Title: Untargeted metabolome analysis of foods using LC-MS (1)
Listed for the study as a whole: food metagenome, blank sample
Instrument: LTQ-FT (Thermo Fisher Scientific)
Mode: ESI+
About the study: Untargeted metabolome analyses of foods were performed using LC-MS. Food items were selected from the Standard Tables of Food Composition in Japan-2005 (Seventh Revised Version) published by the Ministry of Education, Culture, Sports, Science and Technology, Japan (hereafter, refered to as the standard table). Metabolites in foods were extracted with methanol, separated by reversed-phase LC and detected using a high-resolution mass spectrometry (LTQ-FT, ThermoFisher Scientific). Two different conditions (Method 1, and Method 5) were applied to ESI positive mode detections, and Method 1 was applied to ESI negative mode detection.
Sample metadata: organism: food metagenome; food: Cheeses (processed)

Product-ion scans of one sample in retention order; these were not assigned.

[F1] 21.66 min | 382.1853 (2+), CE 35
[201.0832, 27]; [229.0760, 42]; [359.2259, 8]; [364.3232, 13]; [369.6262, 4]; [373.2427, 49]; [373.9863, 10]; [374.5945, 5]; [389.1526, 7]; [406.3449, 5]; [517.3328, 6]; [535.3080, 100]; [536.1960, 10]; [616.4169, 34]

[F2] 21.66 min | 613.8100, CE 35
[223.2197, 35]; [251.0842, 60]; [270.1734, 11]; [279.2199, 72]; [352.3398, 19]; [398.3965, 45]; [439.5019, 34]; [440.2167, 100]; [481.3672, 16]; [483.2938, 27]; [515.6518, 52]; [516.5441, 24]; [543.2075, 29]; [568.5691, 26]; [579.4725, 50]; [594.9507, 19]; [595.8466, 53]; [596.6775, 52]

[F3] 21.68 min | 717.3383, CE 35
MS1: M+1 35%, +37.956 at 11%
[228.1703, 7]; [244.0736, 11]; [357.2776, 7]; [376.1954, 11]; [456.3256, 15]; [468.4326, 5]; [471.4070, 5]; [472.3245, 14]; [489.3085, 24]; [540.2511, 5]; [550.4724, 8]; [557.4706, 4]; [567.3785, 100]; [568.2882, 29]; [585.2534, 79]; [619.4073, 7]; [663.0071, 6]; [681.5601, 7]; [682.4177, 22]; [699.4997, 34]; [700.3562, 29]

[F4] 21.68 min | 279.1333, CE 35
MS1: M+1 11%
[116.0268, 40]; [135.9164, 19]; [146.9467, 6]; [261.0893, 15]; [262.1714, 100]

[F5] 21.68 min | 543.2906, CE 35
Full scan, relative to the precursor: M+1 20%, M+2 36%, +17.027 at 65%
[254.1745, 100]; [506.9763, 21]; [525.2724, 5]

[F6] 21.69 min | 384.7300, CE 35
[147.1562, 5]; [227.1522, 7]; [244.0751, 10]; [251.2931, 7]; [254.2730, 11]; [260.2877, 8]; [274.2386, 8]; [287.1976, 5]; [326.3323, 10]; [335.3281, 10]; [339.9997, 11]; [348.2541, 64]; [349.0899, 10]; [349.9642, 5]; [351.6924, 4]; [359.3522, 26]; [366.2486, 20]; [367.1722, 10]; [369.7968, 14]; [373.6598, 100]; [375.3830, 20]; [376.4377, 10]; [378.0624, 4]

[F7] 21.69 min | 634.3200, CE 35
[224.8530, 6]; [243.0265, 14]; [244.2198, 9]; [260.3143, 19]; [261.2058, 10]; [278.2546, 8]; [339.2509, 25]; [356.2944, 12]; [357.3036, 40]; [375.2747, 25]; [389.2672, 6]; [406.1684, 26]; [424.1284, 20]; [450.7268, 7]; [452.1629, 25]; [458.9106, 7]; [460.1931, 8]; [467.4969, 10]; [468.9127, 24]; [470.0513, 100]; [485.3848, 52]; [487.2402, 36]; [488.2573, 90]; [519.4489, 45]; [540.4212, 9]; [580.2621, 14]; [585.6328, 11]; [598.4025, 31]; [599.5164, 35]; [613.1518, 5]; [616.2119, 90]; [617.3743, 32]

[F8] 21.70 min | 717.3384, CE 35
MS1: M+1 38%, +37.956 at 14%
[244.0838, 25]; [262.1719, 4]; [340.1459, 5]; [357.2578, 30]; [358.0785, 7]; [359.0450, 6]; [362.3127, 6]; [373.2761, 4]; [376.4138, 10]; [439.1004, 13]; [450.3486, 16]; [454.2159, 5]; [455.1673, 8]; [456.4391, 13]; [471.2722, 11]; [472.3125, 23]; [482.8750, 9]; [484.2199, 5]; [489.2975, 40]; [539.2205, 8]; [549.3918, 5]; [550.1485, 7]; [567.4329, 100]; [568.4317, 37]; [581.2226, 5]; [585.3900, 61]; [653.1714, 9]; [665.5413, 4]; [672.5385, 5]; [681.1695, 6]; [682.4747, 27]; [699.3210, 27]; [700.3557, 30]

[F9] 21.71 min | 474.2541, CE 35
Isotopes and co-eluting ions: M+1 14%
[163.8692, 6]; [209.9421, 5]; [225.9893, 8]; [227.9926, 10]; [229.1866, 5]; [232.1749, 4]; [244.0568, 15]; [245.0096, 16]; [246.1190, 38]; [262.2007, 100]; [324.1630, 8]; [327.3517, 36]; [342.1393, 22]; [375.4046, 6]; [438.0113, 18]; [456.1984, 50]; [457.3488, 45]

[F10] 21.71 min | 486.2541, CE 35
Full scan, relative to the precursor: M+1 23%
[211.1085, 6]; [211.9773, 9]; [258.1114, 45]; [259.2277, 100]; [260.2303, 44]; [276.1638, 32]; [277.0887, 17]; [322.3441, 8]; [328.9305, 9]; [339.1730, 7]; [356.3613, 6]; [373.3000, 34]; [374.3222, 43]; [390.9929, 11]; [399.8017, 17]; [438.7623, 7]; [469.1779, 10]; [470.4067, 17]

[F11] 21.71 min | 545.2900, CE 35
[195.1053, 5]; [230.1004, 7]; [241.0841, 5]; [252.0685, 4]; [254.2625, 66]; [286.3405, 9]; [295.9943, 5]; [316.2438, 25]; [331.3201, 22]; [354.3101, 6]; [371.3105, 5]; [382.4413, 11]; [399.3262, 25]; [414.1612, 4]; [416.7610, 5]; [417.4941, 6]; [506.8368, 13]; [508.7402, 9]; [512.5297, 6]; [514.4601, 6]; [527.2903, 100]; [528.2856, 21]; [529.4142, 90]

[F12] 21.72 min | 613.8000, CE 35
[250.8512, 17]; [355.0636, 11]; [370.3679, 22]; [375.3651, 16]; [420.9141, 12]; [422.2967, 11]; [483.2626, 8]; [516.3954, 100]; [526.5109, 25]; [537.9393, 14]; [546.9681, 36]; [550.2026, 8]; [565.3083, 18]; [568.1899, 24]; [577.2562, 35]; [577.9775, 31]; [579.1271, 25]; [592.1121, 31]; [596.5901, 21]

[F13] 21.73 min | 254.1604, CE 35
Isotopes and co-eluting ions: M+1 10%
[194.0871, 62]; [195.1501, 100]; [212.1539, 4]; [237.1305, 49]

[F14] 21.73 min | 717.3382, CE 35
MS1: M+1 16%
[226.0228, 11]; [228.0779, 4]; [244.0981, 17]; [340.2533, 8]; [341.2407, 5]; [357.1481, 5]; [358.9500, 9]; [376.0576, 7]; [393.2062, 10]; [439.2323, 8]; [454.1653, 6]; [472.2896, 28]; [489.4323, 25]; [540.4528, 12]; [550.3290, 16]; [567.3499, 100]; [568.2702, 63]; [572.4372, 6]; [585.2826, 85]; [681.8033, 33]; [699.4269, 23]; [700.4257, 58]

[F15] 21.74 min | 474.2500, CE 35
[203.0269, 6]; [211.0067, 5]; [212.9420, 9]; [226.0147, 5]; [244.0720, 9]; [245.0303, 15]; [246.2031, 17]; [262.1024, 100]; [324.3269, 5]; [342.2117, 30]; [375.4078, 12]; [429.1379, 4]; [438.5387, 4]; [456.1823, 17]; [457.1878, 25]

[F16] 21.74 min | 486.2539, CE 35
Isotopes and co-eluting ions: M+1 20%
[210.9943, 6]; [212.0963, 9]; [227.2819, 4]; [240.1196, 5]; [241.1499, 11]; [242.1654, 6]; [258.1146, 100]; [259.0398, 77]; [260.1745, 33]; [276.2810, 23]; [277.1875, 12]; [286.3275, 5]; [340.3047, 4]; [356.1697, 7]; [357.1357, 4]; [368.1154, 6]; [373.2190, 68]; [374.2838, 66]; [399.7049, 4]; [438.6603, 8]; [469.4142, 25]

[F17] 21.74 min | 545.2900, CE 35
[230.2497, 4]; [254.1327, 100]; [255.0782, 10]; [256.2027, 7]; [269.2867, 11]; [286.0065, 5]; [316.2527, 5]; [331.2152, 7]; [371.2139, 4]; [382.3809, 12]; [417.3044, 13]; [447.3072, 10]; [496.0008, 12]; [506.8173, 23]; [507.4606, 7]; [510.4781, 5]; [527.3644, 82]; [528.3958, 14]; [529.4458, 64]; [530.8790, 6]; [536.5601, 5]

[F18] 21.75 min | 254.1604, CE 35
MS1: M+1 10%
[194.0237, 65]; [195.0540, 100]; [212.1846, 6]; [220.0981, 5]; [237.1086, 57]

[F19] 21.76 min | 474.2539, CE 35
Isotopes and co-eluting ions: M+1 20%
[203.1026, 4]; [213.0576, 5]; [227.9407, 6]; [229.0923, 11]; [244.1979, 12]; [245.1415, 27]; [246.2241, 30]; [262.0911, 100]; [323.9078, 14]; [327.1680, 24]; [342.1714, 45]; [439.2823, 6]; [456.2671, 40]; [457.2710, 38]

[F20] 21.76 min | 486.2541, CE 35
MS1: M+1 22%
[211.0991, 5]; [212.0702, 7]; [226.1068, 8]; [241.0371, 15]; [242.0662, 6]; [258.0960, 100]; [259.0833, 83]; [260.1162, 31]; [276.1090, 49]; [277.1020, 17]; [321.2526, 7]; [322.3206, 6]; [339.1788, 12]; [340.3146, 5]; [356.1671, 6]; [357.3551, 7]; [373.1624, 77]; [374.2155, 53]; [438.8641, 7]; [468.4316, 13]; [469.3476, 22]; [470.2888, 5]; [477.9383, 4]

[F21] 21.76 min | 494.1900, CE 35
[216.1560, 40]; [279.1903, 53]; [318.9460, 8]; [328.8864, 24]; [347.0929, 48]; [405.9456, 8]; [421.8385, 30]; [447.5232, 9]; [476.2950, 100]; [477.2187, 8]

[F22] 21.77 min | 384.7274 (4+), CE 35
[341.5562, 13]; [348.3886, 38]; [373.6146, 37]; [376.2578, 6]; [431.9112, 100]; [456.4604, 8]; [464.2807, 40]; [469.8492, 48]; [470.4925, 13]; [507.1985, 46]; [507.9699, 8]

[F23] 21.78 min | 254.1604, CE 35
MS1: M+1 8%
[194.1532, 81]; [195.0694, 100]; [212.0466, 7]; [220.0655, 5]; [237.0989, 60]

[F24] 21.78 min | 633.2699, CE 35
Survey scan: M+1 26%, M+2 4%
[243.1075, 17]; [260.1936, 8]; [356.1520, 15]; [371.1895, 4]; [374.0953, 23]; [423.2016, 18]; [441.1562, 15]; [451.1323, 23]; [459.2255, 17]; [469.1577, 95]; [486.4257, 13]; [487.2600, 100]; [597.2555, 12]; [615.2819, 91]; [616.2902, 4]

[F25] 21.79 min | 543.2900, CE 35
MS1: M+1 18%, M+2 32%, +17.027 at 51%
[254.2339, 100]; [506.5454, 30]; [507.3312, 11]; [525.0339, 10]

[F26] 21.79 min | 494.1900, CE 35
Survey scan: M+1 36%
[216.0574, 27]; [279.1636, 66]; [318.7403, 26]; [329.0395, 11]; [329.9828, 6]; [347.1406, 59]; [421.9660, 15]; [459.2581, 7]; [476.2486, 100]; [477.2541, 19]; [481.7970, 8]

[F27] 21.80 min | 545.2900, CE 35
[230.1873, 7]; [241.1777, 5]; [254.2341, 84]; [255.1797, 4]; [316.2176, 20]; [331.0966, 19]; [381.2919, 6]; [506.0258, 6]; [506.6620, 12]; [527.4140, 100]; [528.2995, 7]; [529.4194, 34]

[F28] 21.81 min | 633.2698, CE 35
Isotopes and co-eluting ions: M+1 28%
[243.1574, 7]; [260.1014, 6]; [356.1576, 14]; [374.0751, 25]; [423.2151, 18]; [441.1727, 19]; [451.0894, 13]; [459.2309, 11]; [469.1293, 99]; [487.1062, 100]; [597.3488, 27]; [615.2176, 78]

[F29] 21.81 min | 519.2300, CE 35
[148.0130, 6]; [197.0856, 6]; [225.0546, 29]; [241.0988, 24]; [259.2047, 87]; [277.0887, 87]; [326.1919, 7]; [354.1755, 100]; [372.1537, 58]; [483.3471, 33]; [501.2438, 82]; [509.6915, 6]; [510.3951, 9]

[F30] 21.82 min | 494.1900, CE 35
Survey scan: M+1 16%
[199.1085, 7]; [216.1829, 29]; [279.0790, 86]; [319.2620, 10]; [328.8904, 28]; [329.9871, 5]; [347.1703, 44]; [364.9580, 6]; [459.2918, 23]; [468.4334, 7]; [476.2563, 100]; [477.2325, 14]; [481.8121, 6]

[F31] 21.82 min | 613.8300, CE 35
[483.3420, 19]; [484.0887, 18]; [505.8252, 100]; [509.8332, 34]; [540.3049, 18]; [550.3714, 85]; [565.8323, 18]; [586.4854, 13]; [595.4224, 37]; [604.6359, 83]

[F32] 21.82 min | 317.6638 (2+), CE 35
[150.0091, 6]; [201.1764, 24]; [228.9995, 46]; [294.6373, 17]; [299.2424, 5]; [300.0977, 7]; [302.5737, 7]; [305.9146, 10]; [308.3981, 58]; [309.2419, 10]; [311.6922, 11]; [393.7478, 6]; [402.4688, 7]; [406.3362, 100]; [485.4542, 13]; [486.8366, 6]

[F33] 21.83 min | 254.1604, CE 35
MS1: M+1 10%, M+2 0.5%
[194.1741, 58]; [195.1294, 100]; [196.1324, 26]; [220.1460, 4]; [237.1028, 46]; [238.2135, 16]

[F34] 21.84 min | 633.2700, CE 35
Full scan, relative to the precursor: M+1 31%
[243.1729, 8]; [260.1953, 9]; [356.1532, 13]; [371.0845, 6]; [374.1163, 15]; [423.1905, 14]; [441.2045, 12]; [451.1407, 17]; [459.1705, 8]; [469.1273, 81]; [487.1340, 100]; [597.2501, 11]; [615.1992, 56]

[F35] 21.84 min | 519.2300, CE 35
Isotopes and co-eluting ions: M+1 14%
[197.0724, 5]; [225.0421, 46]; [241.1543, 9]; [259.0752, 76]; [277.1570, 62]; [326.0555, 12]; [354.1532, 100]; [372.1321, 40]; [402.0344, 6]; [464.8382, 5]; [465.5417, 5]; [469.9572, 4]; [483.0652, 31]; [501.2243, 58]; [509.7574, 11]; [510.3613, 4]

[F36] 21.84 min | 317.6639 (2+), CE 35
[201.0790, 27]; [228.9743, 40]; [294.9264, 16]; [299.9850, 5]; [305.8872, 12]; [308.6015, 82]; [311.8638, 5]; [393.7971, 7]; [402.5180, 10]; [406.3199, 100]; [485.3043, 14]

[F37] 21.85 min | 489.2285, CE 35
[244.1254, 11]; [246.1752, 10]; [328.9421, 4]; [357.2314, 100]; [472.2455, 5]

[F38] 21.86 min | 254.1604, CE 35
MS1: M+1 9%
[194.1054, 51]; [195.1010, 100]; [196.0826, 31]; [237.1385, 42]; [238.1911, 19]

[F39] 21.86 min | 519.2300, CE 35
[147.9067, 10]; [225.0784, 47]; [241.0204, 20]; [242.9275, 8]; [259.1059, 95]; [277.1847, 85]; [326.1487, 6]; [354.0355, 100]; [372.1031, 52]; [384.0980, 6]; [402.2714, 7]; [437.3703, 4]; [465.1277, 5]; [483.3018, 38]; [501.2468, 60]; [510.3135, 7]

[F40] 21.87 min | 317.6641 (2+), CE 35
[201.0981, 33]; [228.9545, 60]; [294.6659, 11]; [299.1640, 8]; [300.0456, 8]; [302.4602, 8]; [306.1207, 8]; [308.1967, 46]; [308.8195, 47]; [311.8045, 9]; [393.6946, 7]; [402.5390, 7]; [406.3302, 100]; [467.5513, 5]; [469.0032, 6]; [485.4091, 13]
